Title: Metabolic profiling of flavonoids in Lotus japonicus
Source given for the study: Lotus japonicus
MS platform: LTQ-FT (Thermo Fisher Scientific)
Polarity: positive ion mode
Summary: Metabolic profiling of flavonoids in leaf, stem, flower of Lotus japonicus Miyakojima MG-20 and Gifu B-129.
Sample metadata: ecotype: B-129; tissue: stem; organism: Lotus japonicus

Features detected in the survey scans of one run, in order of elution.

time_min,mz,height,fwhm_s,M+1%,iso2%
33.69,547.215,1.4e4,9,26,-
33.69,714.260,1.4e4,9,38,-
33.69,542.259,1.4e4,9,25,-
33.71,679.223,1.1e4,9,38,-
33.73,249.206,2.0e4,11,16,-
33.74,510.179,2.7e4,8,22,-
33.74,741.223,1.7e4,8,34,-
33.74,869.270,1.6e4,15,49,-
33.74,527.169,1.0e4,7,19,-
33.76,304.641,9.0e3,62,-,-
33.83,415.157,1.8e4,8,-,-
33.83,790.276,9.0e3,8,-,-
33.84,393.175,2.3e4,11,16,-
33.84,298.087,1.0e4,4,-,-
33.86,376.038,3.4e4,24,22,-
33.86,271.188,3.0e4,30,-,-
33.87,625.176,3.1e4,8,24,-
33.87,550.243,1.9e4,10,22,-
33.87,309.998,1.8e4,27,-,-
33.89,433.104,9.4e3,7,-,-
33.91,674.130,1.2e4,13,-,-
33.91,358.087,1.2e4,15,26,-
33.92,622.126,2.7e4,13,32,-
33.92,626.122,1.6e4,13,67,-
33.92,298.585,1.3e4,8,18,-
33.92,912.723,1.2e4,11,-,-
33.92,1256.237,1.1e4,10,-,-
33.92,889.177,9.3e3,11,-,-
33.92,695.091,9.3e3,13,-,-
33.92,672.133,8.9e3,9,-,-
33.94,1208.296,3.2e4,10,114,-
33.94,757.218,1.7e4,9,34,-
33.96,271.188,2.4e4,5,21,-
33.96,235.180,2.2e4,16,-,-
33.96,249.206,2.1e4,9,-,-
33.96,433.107,1.8e4,9,25,-
33.96,1227.279,1.3e4,10,58,-
33.97,912.221,3.3e4,12,-,-
33.97,1189.324,3.1e4,11,45,-
33.97,605.654,2.9e4,12,60,-
33.97,622.627,1.9e4,11,46,-
33.97,308.574,1.4e4,16,26,-
33.97,633.122,1.4e4,13,-,-
33.97,605.644,1.3e4,12,33,-
33.97,918.129,1.0e4,10,46,-
33.97,410.202,1.0e4,16,-,-
33.99,812.990,1.7e4,13,26,-
33.99,1203.438,1.6e4,15,82,33
33.99,815.991,1.2e4,14,-,-
33.99,1206.349,1.2e4,9,45,-
33.99,703.084,1.2e4,15,-,-
33.99,1107.995,9.0e3,12,-,-
34.00,770.337,1.6e4,26,-,-
34.00,476.249,1.5e4,9,-,-
34.00,679.118,1.3e4,8,-,-
34.02,813.244,1.6e4,7,39,-
34.10,271.188,2.9e4,15,-,-
34.13,841.239,2.0e4,18,-,-
34.15,249.206,2.1e4,19,-,-
34.15,963.275,1.1e4,11,52,-
34.17,569.190,1.5e4,9,28,-
34.17,744.234,9.5e3,7,37,-
34.19,460.145,1.3e4,10,19,-
34.19,586.216,9.5e3,9,-,-
34.20,568.296,1.4e4,9,21,-
34.22,573.251,1.7e4,9,36,-
34.22,551.270,1.3e4,8,22,-
34.22,540.612,1.2e4,21,79,-
34.23,880.305,8.8e3,8,66,-
34.29,235.180,2.3e4,23,-,-
34.30,321.144,9.6e3,6,-,-
34.32,312.588,2.4e4,9,29,-
34.32,1241.316,2.0e4,7,61,26
34.32,463.123,1.4e4,9,30,-
34.32,312.586,1.1e4,9,62,-
34.32,1299.395,1.1e4,9,84,-
34.32,605.223,8.8e3,9,-,-
34.33,271.188,2.7e4,20,-,-
34.35,655.187,1.2e4,7,34,-
34.37,741.224,3.2e4,8,36,-
34.37,335.136,2.4e4,11,28,-
34.37,585.080,1.1e4,11,16,-
34.37,781.218,8.9e3,10,-,-
34.37,691.200,8.6e3,11,-,-
34.38,1211.305,3.5e4,8,53,22
34.38,1229.391,3.4e4,9,57,21
34.38,1189.324,2.4e4,8,62,26
34.38,341.138,1.5e4,8,27,-
34.38,449.101,1.4e4,9,20,-
34.38,211.746,1.3e4,7,25,-
34.38,1301.320,1.2e4,8,69,-
34.38,634.653,1.1e4,8,49,-
34.38,298.083,1.1e4,10,26,-
34.38,335.133,1.0e4,11,65,-
34.38,731.138,1.0e4,8,37,-
34.38,1247.401,9.9e3,8,52,-
34.38,761.163,9.3e3,12,39,68
34.38,940.257,9.2e3,9,97,-
34.38,969.295,9.1e3,6,81,-
34.40,503.191,2.8e4,11,32,-
